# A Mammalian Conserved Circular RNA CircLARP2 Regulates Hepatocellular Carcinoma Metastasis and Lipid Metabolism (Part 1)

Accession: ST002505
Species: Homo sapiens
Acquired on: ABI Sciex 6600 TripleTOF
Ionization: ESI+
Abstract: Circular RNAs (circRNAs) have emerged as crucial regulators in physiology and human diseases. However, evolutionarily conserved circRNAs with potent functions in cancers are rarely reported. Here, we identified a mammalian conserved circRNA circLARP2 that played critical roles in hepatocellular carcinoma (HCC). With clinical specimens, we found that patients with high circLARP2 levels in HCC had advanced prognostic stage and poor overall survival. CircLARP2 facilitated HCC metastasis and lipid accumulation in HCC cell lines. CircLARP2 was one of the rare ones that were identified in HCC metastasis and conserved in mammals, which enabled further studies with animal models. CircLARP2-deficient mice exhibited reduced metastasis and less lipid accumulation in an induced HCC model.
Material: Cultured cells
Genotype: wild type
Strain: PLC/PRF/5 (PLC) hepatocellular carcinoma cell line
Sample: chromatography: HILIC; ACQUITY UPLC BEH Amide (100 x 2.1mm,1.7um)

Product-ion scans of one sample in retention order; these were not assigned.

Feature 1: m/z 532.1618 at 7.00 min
mz:412.139; y:9
mz:431.104; y:9
mz:431.136; y:9
mz:516.168; y:9
mz:516.206; y:9
mz:532.170; y:100

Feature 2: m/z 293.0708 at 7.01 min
mz:72.077; y:33
mz:84.076; y:33
mz:110.064; y:33
mz:110.076; y:33
mz:120.003; y:67
mz:164.027; y:100
mz:174.006; y:33
mz:186.037; y:33
mz:204.014; y:33
mz:204.026; y:33

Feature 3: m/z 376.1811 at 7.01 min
mz:70.066; y:25
mz:130.097; y:25
mz:158.094; y:100
mz:174.075; y:50
mz:175.122; y:75
mz:316.137; y:25

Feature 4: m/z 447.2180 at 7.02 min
mz:102.054; y:8
mz:115.091; y:8
mz:175.113; y:19
mz:175.122; y:29
mz:227.100; y:8
mz:269.120; y:15
mz:287.130; y:11
mz:388.150; y:11
mz:429.201; y:11
mz:447.214; y:100

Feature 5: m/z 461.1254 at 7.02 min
mz:84.083; y:33
mz:104.098; y:33
mz:129.099; y:100
mz:130.107; y:33
mz:216.133; y:33
mz:217.130; y:33
mz:241.015; y:33
mz:259.075; y:67
mz:310.169; y:67
mz:443.108; y:67

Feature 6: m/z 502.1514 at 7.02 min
mz:282.036; y:13
mz:282.050; y:6
mz:382.097; y:6
mz:382.117; y:6
mz:458.247; y:6
mz:485.107; y:6
mz:502.150; y:100

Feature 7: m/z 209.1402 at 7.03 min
mz:44.049; y:50
mz:60.077; y:50
mz:67.049; y:50
mz:69.068; y:50
mz:84.043; y:50
mz:84.082; y:100
mz:86.098; y:100
mz:93.065; y:50
mz:110.026; y:50
mz:189.149; y:100

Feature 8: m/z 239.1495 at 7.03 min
mz:60.077; y:50
mz:89.057; y:50
mz:107.054; y:100
mz:107.067; y:100
mz:134.065; y:50
mz:180.071; y:50

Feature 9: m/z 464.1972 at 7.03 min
mz:84.043; y:50
mz:126.047; y:50
mz:126.058; y:75
mz:133.063; y:25
mz:156.072; y:50
mz:202.072; y:50
mz:226.072; y:50
mz:244.094; y:100
mz:261.119; y:50
mz:261.137; y:50

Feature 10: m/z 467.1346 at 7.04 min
mz:70.061; y:50
mz:271.028; y:50
mz:317.077; y:100
mz:347.115; y:50
mz:357.117; y:50
mz:437.123; y:50

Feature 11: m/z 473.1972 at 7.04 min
mz:59.061; y:25
mz:110.074; y:25
mz:126.050; y:50
mz:156.072; y:50
mz:204.082; y:50
mz:225.108; y:25
mz:252.100; y:50
mz:253.091; y:100
mz:270.108; y:75
mz:473.191; y:50

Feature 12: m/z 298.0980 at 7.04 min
mz:40.961; y:33
mz:136.062; y:67
mz:136.926; y:33
mz:148.082; y:33
mz:152.029; y:33
mz:193.107; y:100
mz:209.042; y:33
mz:239.103; y:33
mz:239.121; y:33

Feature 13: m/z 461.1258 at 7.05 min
mz:129.096; y:67
mz:129.107; y:100
mz:216.127; y:33
mz:216.144; y:67
mz:241.023; y:33
mz:310.144; y:33
mz:341.073; y:33
mz:445.127; y:33
mz:445.148; y:33

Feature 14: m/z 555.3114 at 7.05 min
mz:199.104; y:9
mz:232.162; y:18
mz:324.142; y:9
mz:329.184; y:9
mz:329.212; y:69
mz:395.161; y:9
mz:395.181; y:9
mz:427.145; y:9
mz:511.237; y:9
mz:555.315; y:100

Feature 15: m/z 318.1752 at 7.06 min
mz:60.057; y:50
mz:70.062; y:100
mz:112.090; y:75
mz:130.046; y:50
mz:130.084; y:50
mz:172.108; y:100
mz:189.142; y:75
mz:196.096; y:50
mz:198.975; y:50
mz:238.116; y:50

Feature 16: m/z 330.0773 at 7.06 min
mz:70.062; y:100
mz:84.051; y:100
mz:131.044; y:100
mz:162.021; y:100
mz:167.032; y:100
mz:168.039; y:100
mz:174.097; y:100
mz:175.124; y:100
mz:181.078; y:100
mz:198.108; y:100

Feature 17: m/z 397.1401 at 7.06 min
mz:84.080; y:33
mz:100.071; y:33
mz:100.082; y:33
mz:169.090; y:33
mz:212.070; y:33
mz:237.091; y:33
mz:283.094; y:100
mz:308.121; y:67
mz:308.143; y:67
mz:380.114; y:67

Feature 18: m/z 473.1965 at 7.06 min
mz:70.064; y:15
mz:156.069; y:15
mz:156.079; y:15
mz:166.060; y:15
mz:225.095; y:15
mz:226.117; y:15
mz:252.117; y:46
mz:253.089; y:100
mz:270.115; y:77
mz:473.194; y:31

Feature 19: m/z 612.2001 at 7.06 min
mz:357.061; y:13
mz:549.298; y:13
mz:612.205; y:100

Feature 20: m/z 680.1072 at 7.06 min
mz:70.061; y:33
mz:206.050; y:33
mz:305.058; y:33
mz:348.048; y:67
mz:348.059; y:100
mz:401.080; y:33
mz:420.999; y:33
mz:428.034; y:33
mz:432.009; y:67
mz:652.106; y:33

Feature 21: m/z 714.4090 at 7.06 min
mz:528.222; y:25
mz:665.099; y:50
mz:714.416; y:100

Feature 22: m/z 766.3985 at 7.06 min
mz:765.889; y:33
mz:766.266; y:33
mz:766.321; y:67
mz:766.375; y:100

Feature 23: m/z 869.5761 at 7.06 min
mz:719.375; y:100

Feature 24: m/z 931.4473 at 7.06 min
mz:698.316; y:7
mz:769.366; y:7
mz:856.370; y:7
mz:856.399; y:7
mz:869.169; y:7
mz:869.538; y:7
mz:869.604; y:7
mz:931.453; y:100

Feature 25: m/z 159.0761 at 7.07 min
mz:84.079; y:100

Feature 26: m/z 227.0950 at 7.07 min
mz:83.056; y:5
mz:93.042; y:5
mz:93.052; y:10
mz:95.060; y:15
mz:110.071; y:100
mz:122.068; y:19
mz:124.089; y:5
mz:146.070; y:5
mz:156.072; y:7
mz:164.076; y:5

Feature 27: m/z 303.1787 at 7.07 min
mz:59.058; y:33
mz:70.066; y:100
mz:72.082; y:33
mz:86.061; y:33
mz:96.049; y:33
mz:110.023; y:33
mz:112.084; y:67
mz:116.070; y:67
mz:129.097; y:33
mz:158.082; y:33

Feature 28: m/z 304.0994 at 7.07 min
mz:70.064; y:25
mz:84.079; y:50
mz:124.929; y:25
mz:130.075; y:25
mz:130.084; y:25
mz:154.060; y:25
mz:184.072; y:50
mz:198.970; y:100
mz:198.983; y:50
mz:216.977; y:50

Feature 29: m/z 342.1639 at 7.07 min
mz:70.061; y:100
mz:84.084; y:33
mz:116.067; y:33
mz:136.061; y:33
mz:181.102; y:33
mz:199.106; y:33
mz:209.093; y:33

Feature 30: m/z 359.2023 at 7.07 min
mz:70.063; y:100
mz:70.071; y:26
mz:112.083; y:26
mz:114.099; y:26
mz:116.069; y:39
mz:130.046; y:26
mz:175.120; y:65
mz:187.076; y:26
mz:227.109; y:39
mz:244.125; y:26

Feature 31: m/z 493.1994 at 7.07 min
mz:70.066; y:20
mz:120.058; y:20
mz:231.099; y:20
mz:245.109; y:20
mz:249.043; y:20
mz:249.101; y:20
mz:288.993; y:100
mz:387.976; y:20
mz:396.137; y:20
mz:493.203; y:60

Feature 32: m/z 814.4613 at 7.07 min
mz:355.218; y:100
mz:483.329; y:100

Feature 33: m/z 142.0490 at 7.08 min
mz:56.015; y:50
mz:68.052; y:100

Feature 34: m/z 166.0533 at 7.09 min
mz:103.052; y:100
mz:120.081; y:100

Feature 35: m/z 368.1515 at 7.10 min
mz:70.068; y:67
mz:110.070; y:67
mz:156.074; y:100
mz:165.991; y:33
mz:167.999; y:100
mz:168.995; y:67
mz:169.008; y:100
mz:185.086; y:33
mz:195.072; y:67
mz:235.135; y:67

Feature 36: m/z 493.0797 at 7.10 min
mz:120.061; y:19
mz:245.107; y:38
mz:249.045; y:76
mz:249.107; y:38
mz:289.007; y:100
mz:289.033; y:19

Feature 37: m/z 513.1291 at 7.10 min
mz:177.026; y:20
mz:179.045; y:20
mz:203.082; y:20
mz:205.069; y:20
mz:206.040; y:60
mz:231.033; y:40
mz:235.020; y:40
mz:265.023; y:40
mz:384.072; y:60
mz:384.097; y:100

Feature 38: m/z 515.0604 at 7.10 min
mz:70.064; y:40
mz:136.046; y:20
mz:231.028; y:20
mz:249.043; y:20
mz:271.023; y:100
mz:271.042; y:20
mz:271.085; y:20
mz:284.128; y:20
mz:310.971; y:40
mz:386.080; y:40

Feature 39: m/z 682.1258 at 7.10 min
mz:70.062; y:25
mz:136.061; y:50
mz:204.078; y:25
mz:250.093; y:25
mz:318.036; y:25
mz:530.032; y:50
mz:530.052; y:100
mz:665.074; y:75
mz:665.092; y:100
mz:665.132; y:50

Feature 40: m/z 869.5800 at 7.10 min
mz:750.524; y:9
mz:869.583; y:100

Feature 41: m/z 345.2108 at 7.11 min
mz:70.067; y:100
mz:84.066; y:20
mz:84.079; y:20
mz:142.052; y:40
mz:171.113; y:40
mz:173.097; y:40
mz:185.107; y:40
mz:244.153; y:40
mz:244.171; y:60
mz:301.109; y:40

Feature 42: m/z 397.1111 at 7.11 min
mz:70.061; y:50
mz:100.078; y:100
mz:203.104; y:50
mz:223.013; y:50
mz:237.095; y:100
mz:265.080; y:50
mz:282.085; y:50
mz:308.130; y:100
mz:308.145; y:50
mz:397.113; y:100

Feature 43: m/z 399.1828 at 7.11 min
mz:70.062; y:16
mz:97.025; y:45
mz:102.052; y:44
mz:116.070; y:10
mz:136.059; y:100
mz:155.082; y:43
mz:227.102; y:13
mz:250.102; y:95
mz:284.126; y:28
mz:298.095; y:13

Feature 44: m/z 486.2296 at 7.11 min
mz:102.050; y:20
mz:129.096; y:20
mz:155.073; y:20
mz:240.123; y:20
mz:244.171; y:20
mz:331.111; y:20
mz:366.146; y:20
mz:371.137; y:20
mz:371.162; y:20
mz:486.237; y:100

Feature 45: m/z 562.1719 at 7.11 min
mz:86.093; y:100
mz:127.085; y:100
mz:155.083; y:100
mz:318.026; y:100
mz:318.039; y:100
mz:433.107; y:100
mz:442.135; y:100
mz:461.121; y:100
mz:518.145; y:100
mz:546.177; y:100

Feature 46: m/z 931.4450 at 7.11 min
mz:562.151; y:2
mz:931.452; y:100

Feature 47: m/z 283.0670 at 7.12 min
mz:85.026; y:100
mz:95.085; y:100
mz:134.073; y:100
mz:194.999; y:100
mz:199.078; y:100

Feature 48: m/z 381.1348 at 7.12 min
mz:151.047; y:25
mz:155.031; y:25
mz:167.992; y:50
mz:169.057; y:50
mz:182.017; y:50
mz:252.097; y:50
mz:266.120; y:100
mz:291.070; y:50
mz:324.130; y:50
mz:364.100; y:50

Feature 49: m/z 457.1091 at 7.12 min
mz:97.024; y:50
mz:117.046; y:50
mz:167.994; y:50
mz:196.106; y:50
mz:243.072; y:50
mz:243.096; y:100
mz:332.950; y:50
mz:359.127; y:100
mz:359.151; y:50
mz:439.091; y:100

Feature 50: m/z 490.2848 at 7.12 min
mz:84.076; y:50
mz:97.027; y:50
mz:101.102; y:50
mz:129.096; y:50
mz:129.105; y:50
mz:184.072; y:50
mz:231.092; y:100
mz:246.120; y:50
mz:361.146; y:50

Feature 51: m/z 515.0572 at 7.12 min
mz:70.064; y:20
mz:120.001; y:20
mz:249.039; y:20
mz:271.027; y:80
mz:289.000; y:20
mz:310.986; y:100
mz:350.988; y:40
mz:351.003; y:20

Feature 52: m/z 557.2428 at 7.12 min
mz:180.088; y:100
mz:239.105; y:20
mz:331.237; y:20
mz:557.244; y:20

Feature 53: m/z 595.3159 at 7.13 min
mz:70.069; y:100
mz:286.161; y:100
mz:310.166; y:50
mz:351.090; y:50

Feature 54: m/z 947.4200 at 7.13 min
mz:944.449; y:100

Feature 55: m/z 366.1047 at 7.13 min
mz:70.067; y:33
mz:138.051; y:100
mz:138.061; y:67
mz:188.175; y:33
mz:269.049; y:33
mz:298.972; y:67
mz:316.982; y:67

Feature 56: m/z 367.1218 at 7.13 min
mz:167.996; y:100
mz:184.082; y:11
mz:195.080; y:11
mz:195.994; y:11
mz:250.060; y:17
mz:252.093; y:17
mz:277.046; y:22
mz:277.062; y:47
mz:323.058; y:17
mz:367.118; y:17

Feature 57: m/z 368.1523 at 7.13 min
mz:83.055; y:33
mz:110.070; y:67
mz:144.066; y:67
mz:156.076; y:100
mz:168.003; y:67
mz:169.004; y:67
mz:235.124; y:67
mz:253.100; y:100
mz:253.123; y:67
mz:278.073; y:67

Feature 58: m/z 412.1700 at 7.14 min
mz:72.078; y:16
mz:104.104; y:100
mz:104.117; y:82
mz:136.069; y:16
mz:244.123; y:33
mz:258.112; y:49
mz:262.121; y:33
mz:299.079; y:33
mz:394.148; y:33
mz:394.170; y:33

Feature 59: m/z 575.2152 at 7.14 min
mz:289.076; y:2
mz:289.100; y:2
mz:309.108; y:2
mz:389.140; y:2
mz:389.176; y:2
mz:429.163; y:4
mz:429.180; y:2
mz:504.202; y:2
mz:568.184; y:4
mz:575.217; y:100

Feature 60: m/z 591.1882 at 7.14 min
mz:204.084; y:13
mz:240.121; y:4
mz:244.125; y:4
mz:347.011; y:4
mz:347.089; y:4
mz:445.119; y:9
mz:547.212; y:4
mz:584.131; y:9
mz:584.186; y:4
mz:591.183; y:100

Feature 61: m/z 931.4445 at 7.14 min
mz:914.331; y:1
mz:928.556; y:4
mz:931.449; y:100

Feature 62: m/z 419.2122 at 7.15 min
mz:72.076; y:50
mz:84.044; y:50
mz:122.070; y:100
mz:126.056; y:100
mz:240.128; y:50
mz:258.139; y:50
mz:265.097; y:50
mz:401.184; y:50
mz:419.207; y:100

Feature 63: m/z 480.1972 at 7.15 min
mz:84.043; y:25
mz:126.055; y:100
mz:145.058; y:25
mz:172.076; y:50
mz:204.072; y:50
mz:245.120; y:50
mz:260.078; y:50
mz:276.167; y:50
mz:277.158; y:50
mz:463.209; y:50

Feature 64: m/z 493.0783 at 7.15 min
mz:70.063; y:15
mz:124.931; y:15
mz:174.012; y:15
mz:231.048; y:15
mz:245.096; y:15
mz:249.046; y:31
mz:249.054; y:15
mz:249.103; y:15
mz:289.019; y:100
mz:347.008; y:15

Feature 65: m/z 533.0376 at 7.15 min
mz:124.934; y:9
mz:288.112; y:9
mz:289.002; y:100

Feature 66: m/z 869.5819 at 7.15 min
mz:869.145; y:11
mz:869.207; y:11
mz:869.331; y:23
mz:869.435; y:34
mz:869.484; y:57
mz:869.600; y:100
mz:869.725; y:11
mz:869.799; y:23
mz:869.940; y:11
mz:869.998; y:23

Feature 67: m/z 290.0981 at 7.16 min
mz:46.070; y:67
mz:84.082; y:100
mz:86.061; y:33
mz:97.031; y:100
mz:124.940; y:67
mz:144.108; y:33
mz:242.253; y:67

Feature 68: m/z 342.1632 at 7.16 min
mz:70.064; y:100
mz:116.066; y:67
mz:181.099; y:67
mz:189.020; y:100
mz:199.108; y:100
mz:220.997; y:67
mz:221.009; y:67
mz:223.004; y:67
mz:227.107; y:67
mz:245.118; y:67

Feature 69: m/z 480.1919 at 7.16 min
mz:126.050; y:100
mz:138.056; y:25
mz:242.074; y:50
mz:276.153; y:100
mz:276.169; y:50
mz:277.151; y:50
mz:277.186; y:50
mz:365.136; y:50
mz:383.125; y:50
mz:480.189; y:74

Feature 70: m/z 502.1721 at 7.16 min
mz:282.073; y:7
mz:298.049; y:7
mz:382.136; y:16
mz:397.136; y:10
mz:415.137; y:16
mz:415.172; y:7
mz:440.175; y:7
mz:484.166; y:16
mz:484.188; y:7
mz:502.172; y:100

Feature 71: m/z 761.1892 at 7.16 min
mz:298.047; y:25
mz:427.113; y:38
mz:473.096; y:88
mz:473.124; y:63
mz:602.129; y:92
mz:602.153; y:100
mz:602.194; y:50
mz:632.166; y:51
mz:632.191; y:38
mz:686.189; y:38

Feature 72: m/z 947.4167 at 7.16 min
mz:743.032; y:5
mz:761.167; y:10
mz:944.458; y:5
mz:947.406; y:100

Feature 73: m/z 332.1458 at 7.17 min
mz:70.063; y:100
mz:98.987; y:13
mz:116.076; y:13
mz:123.059; y:25
mz:136.066; y:25
mz:171.121; y:25
mz:185.095; y:13
mz:217.085; y:13
mz:217.134; y:13
mz:227.066; y:13

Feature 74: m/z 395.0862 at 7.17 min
mz:70.070; y:14
mz:110.036; y:100
mz:128.035; y:28
mz:128.046; y:42
mz:153.076; y:14
mz:197.059; y:28
mz:224.074; y:28
mz:245.026; y:28
mz:245.043; y:28
mz:263.041; y:28

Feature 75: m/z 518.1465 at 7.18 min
mz:136.067; y:10
mz:276.164; y:10
mz:314.951; y:10
mz:315.059; y:10
mz:431.101; y:10
mz:479.220; y:10
mz:518.146; y:100

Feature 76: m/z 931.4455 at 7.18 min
mz:858.176; y:1
mz:931.457; y:100

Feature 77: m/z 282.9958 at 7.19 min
mz:136.924; y:100
mz:238.113; y:100

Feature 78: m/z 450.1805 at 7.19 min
mz:126.056; y:78
mz:133.065; y:47
mz:188.063; y:31
mz:188.074; y:31
mz:206.054; y:63
mz:212.058; y:31
mz:212.076; y:31
mz:213.048; y:47
mz:230.073; y:47
mz:247.098; y:100

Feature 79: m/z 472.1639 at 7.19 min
mz:123.052; y:11
mz:226.064; y:14
mz:252.050; y:19
mz:262.135; y:23
mz:312.117; y:14
mz:335.095; y:19
mz:352.121; y:14
mz:358.113; y:11
mz:358.132; y:14
mz:455.124; y:100

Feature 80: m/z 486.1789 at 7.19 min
mz:123.052; y:33
mz:129.104; y:67
mz:243.100; y:67
mz:266.051; y:33
mz:266.074; y:100
mz:340.129; y:33
mz:357.066; y:33
mz:366.114; y:33
mz:366.133; y:33
mz:371.143; y:33

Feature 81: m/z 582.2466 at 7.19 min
mz:70.060; y:5
mz:120.959; y:5
mz:250.082; y:5
mz:250.104; y:5
mz:370.061; y:15
mz:435.201; y:10
mz:450.009; y:10
mz:453.192; y:10
mz:453.222; y:10
mz:582.248; y:100

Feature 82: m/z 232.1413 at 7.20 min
mz:70.063; y:100
mz:71.068; y:52
mz:91.048; y:6
mz:133.079; y:6
mz:133.089; y:9
mz:146.058; y:6
mz:160.068; y:9
mz:160.079; y:9
mz:161.080; y:76
mz:172.102; y:6

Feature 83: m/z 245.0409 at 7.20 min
mz:41.041; y:8
mz:69.033; y:14
mz:70.066; y:53
mz:84.048; y:2
mz:97.027; y:100
mz:98.980; y:2

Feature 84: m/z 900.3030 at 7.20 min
mz:587.219; y:3
mz:609.218; y:16
mz:609.242; y:12
mz:609.263; y:6
mz:779.855; y:3
mz:897.463; y:3
mz:897.501; y:3
mz:900.303; y:100

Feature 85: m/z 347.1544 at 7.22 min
mz:70.063; y:50
mz:83.060; y:50
mz:84.042; y:50
mz:90.051; y:50
mz:101.061; y:50
mz:127.081; y:50
mz:127.090; y:50
mz:130.051; y:100
mz:155.076; y:100
mz:201.092; y:100

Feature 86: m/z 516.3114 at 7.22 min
mz:127.087; y:100
mz:271.159; y:50
mz:351.243; y:50
mz:369.248; y:50

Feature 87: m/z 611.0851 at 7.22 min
mz:86.093; y:33
mz:104.045; y:33
mz:112.044; y:67
mz:222.080; y:33
mz:226.081; y:33
mz:282.028; y:33
mz:288.033; y:67
mz:306.040; y:100
mz:500.023; y:67
mz:500.042; y:100

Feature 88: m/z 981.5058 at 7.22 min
mz:980.954; y:5
mz:980.994; y:10
mz:981.038; y:10
mz:981.060; y:5
mz:981.157; y:5
mz:981.236; y:10
mz:981.368; y:10
mz:981.425; y:15
mz:981.513; y:100
mz:981.544; y:87

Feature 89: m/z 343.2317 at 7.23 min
mz:69.031; y:4
mz:70.067; y:8
mz:72.079; y:100
mz:123.061; y:12
mz:136.062; y:8
mz:175.116; y:12
mz:200.933; y:12
mz:211.118; y:12
mz:255.147; y:8
mz:263.137; y:8

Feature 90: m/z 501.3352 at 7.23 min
mz:70.063; y:40
mz:84.073; y:20
mz:104.051; y:20
mz:115.078; y:20
mz:129.102; y:80
mz:136.062; y:20
mz:197.154; y:20
mz:202.076; y:20
mz:337.228; y:60
mz:501.341; y:100

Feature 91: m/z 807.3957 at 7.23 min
mz:195.096; y:6
mz:359.146; y:6
mz:449.243; y:3
mz:557.221; y:6
mz:557.234; y:3
mz:557.250; y:15
mz:557.270; y:15
mz:789.408; y:6
mz:804.829; y:3
mz:807.394; y:100

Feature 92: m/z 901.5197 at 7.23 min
mz:610.197; y:15
mz:610.224; y:7
mz:664.085; y:7
mz:901.522; y:100

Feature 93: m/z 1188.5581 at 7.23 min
mz:901.551; y:5
mz:1188.568; y:100

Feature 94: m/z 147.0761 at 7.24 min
mz:84.080; y:100

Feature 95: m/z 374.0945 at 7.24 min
mz:84.079; y:100
mz:115.087; y:100
mz:130.051; y:100
mz:131.048; y:100
mz:154.034; y:100
mz:157.106; y:100
mz:181.110; y:100
mz:203.154; y:100
mz:357.189; y:100
mz:374.089; y:100

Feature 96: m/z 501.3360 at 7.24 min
mz:70.062; y:67
mz:84.075; y:33
mz:129.105; y:67
mz:136.071; y:67
mz:155.068; y:33
mz:156.081; y:33
mz:197.162; y:33
mz:235.115; y:67
mz:260.194; y:67
mz:501.332; y:100

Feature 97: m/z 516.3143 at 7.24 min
mz:84.078; y:5
mz:129.102; y:5
mz:155.075; y:5
mz:351.233; y:5
mz:369.234; y:5
mz:498.174; y:5
mz:514.697; y:5
mz:516.318; y:100

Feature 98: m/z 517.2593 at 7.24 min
mz:70.061; y:19
mz:84.075; y:19
mz:127.081; y:19
mz:129.101; y:56
mz:155.082; y:19
mz:185.095; y:19
mz:200.131; y:37
mz:256.116; y:37
mz:256.143; y:37
mz:262.140; y:100

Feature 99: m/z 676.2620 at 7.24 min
mz:136.057; y:10
mz:232.079; y:10
mz:348.069; y:10
mz:428.023; y:21
mz:428.049; y:16
mz:444.070; y:10
mz:524.051; y:36
mz:542.073; y:21
mz:664.114; y:10
mz:676.257; y:100

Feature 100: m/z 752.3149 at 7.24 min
mz:676.232; y:10
mz:735.284; y:10
mz:752.319; y:100

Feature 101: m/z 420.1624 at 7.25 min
mz:60.075; y:3
mz:86.096; y:3
mz:104.103; y:100
mz:125.005; y:3
mz:184.078; y:10
mz:216.108; y:7
mz:258.108; y:32
mz:258.139; y:3
mz:420.166; y:3

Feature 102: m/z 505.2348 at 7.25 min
mz:133.050; y:16
mz:220.099; y:32
mz:286.143; y:16
mz:286.159; y:16
mz:342.138; y:32
mz:391.188; y:32
mz:416.229; y:32
mz:487.214; y:32
mz:488.216; y:100
mz:488.247; y:32

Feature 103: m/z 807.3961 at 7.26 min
mz:136.064; y:37
mz:232.085; y:30
mz:359.157; y:12
mz:428.002; y:12
mz:428.034; y:60
mz:524.051; y:100
mz:542.047; y:18
mz:542.073; y:90
mz:557.257; y:54
mz:557.284; y:24

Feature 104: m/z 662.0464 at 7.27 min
mz:70.061; y:15
mz:136.057; y:45
mz:232.076; y:15
mz:232.089; y:15
mz:235.068; y:15
mz:348.061; y:30
mz:428.022; y:100
mz:428.040; y:45
mz:428.060; y:30
mz:522.065; y:30

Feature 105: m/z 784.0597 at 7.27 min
mz:314.971; y:10
mz:449.985; y:10
mz:450.018; y:19
mz:546.013; y:14
mz:546.029; y:24
mz:546.052; y:19
mz:564.045; y:100
mz:564.122; y:9
mz:686.079; y:19
mz:784.063; y:10

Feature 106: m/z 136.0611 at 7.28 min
mz:55.026; y:40
mz:78.035; y:20
mz:91.047; y:20
mz:92.016; y:20
mz:109.010; y:20
mz:119.029; y:100
mz:136.057; y:80

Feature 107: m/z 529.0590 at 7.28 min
mz:97.028; y:100
mz:123.052; y:77
mz:165.056; y:4
mz:193.044; y:4
mz:203.042; y:4
mz:211.055; y:4
mz:219.073; y:4
mz:219.091; y:4
mz:301.175; y:4
mz:415.006; y:7

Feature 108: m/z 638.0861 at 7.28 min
mz:97.027; y:28
mz:136.062; y:72
mz:232.081; y:70
mz:328.112; y:17
mz:428.037; y:17
mz:444.079; y:34
mz:444.109; y:22
mz:524.064; y:100
mz:542.077; y:11
mz:620.071; y:22

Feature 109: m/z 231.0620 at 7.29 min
mz:68.048; y:3
mz:70.069; y:100

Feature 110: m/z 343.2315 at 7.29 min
mz:70.064; y:8
mz:72.078; y:100
mz:76.036; y:8
mz:97.020; y:4
mz:97.032; y:12
mz:110.069; y:8
mz:123.052; y:16
mz:136.059; y:8
mz:200.923; y:12
mz:263.140; y:8

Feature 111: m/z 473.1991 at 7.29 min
mz:70.062; y:25
mz:86.092; y:50
mz:110.073; y:25
mz:129.096; y:50
mz:138.063; y:25
mz:204.088; y:50
mz:252.104; y:50
mz:253.082; y:50
mz:253.094; y:50
mz:270.119; y:100

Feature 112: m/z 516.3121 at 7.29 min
mz:70.060; y:100
mz:127.089; y:100
mz:351.217; y:100
mz:351.251; y:100
mz:369.237; y:100

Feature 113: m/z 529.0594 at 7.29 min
mz:97.027; y:82
mz:123.055; y:100
mz:193.056; y:4
mz:415.034; y:5
mz:415.052; y:4

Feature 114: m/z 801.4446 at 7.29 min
mz:654.380; y:2
mz:801.433; y:100

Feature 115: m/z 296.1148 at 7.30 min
mz:56.042; y:25
mz:56.049; y:100
mz:61.014; y:25
mz:74.025; y:50
mz:75.027; y:25
mz:76.035; y:25
mz:84.040; y:25
mz:97.028; y:25
mz:102.057; y:75
mz:149.021; y:25

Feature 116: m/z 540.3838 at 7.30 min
mz:70.060; y:50
mz:136.061; y:50
mz:168.070; y:50
mz:206.099; y:50
mz:232.076; y:50
mz:348.064; y:50
mz:355.062; y:50
mz:355.083; y:100

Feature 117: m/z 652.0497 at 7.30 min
mz:248.075; y:8
mz:264.038; y:8
mz:288.040; y:8
mz:288.059; y:8
mz:289.031; y:8
mz:369.005; y:17
mz:426.994; y:17
mz:448.966; y:100
mz:501.036; y:17
mz:652.052; y:34

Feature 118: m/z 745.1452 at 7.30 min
mz:136.056; y:50
mz:204.084; y:50
mz:300.110; y:50
mz:348.061; y:50
mz:428.028; y:50
mz:524.022; y:50
mz:524.048; y:50
mz:524.074; y:100
mz:605.025; y:100
mz:745.148; y:100
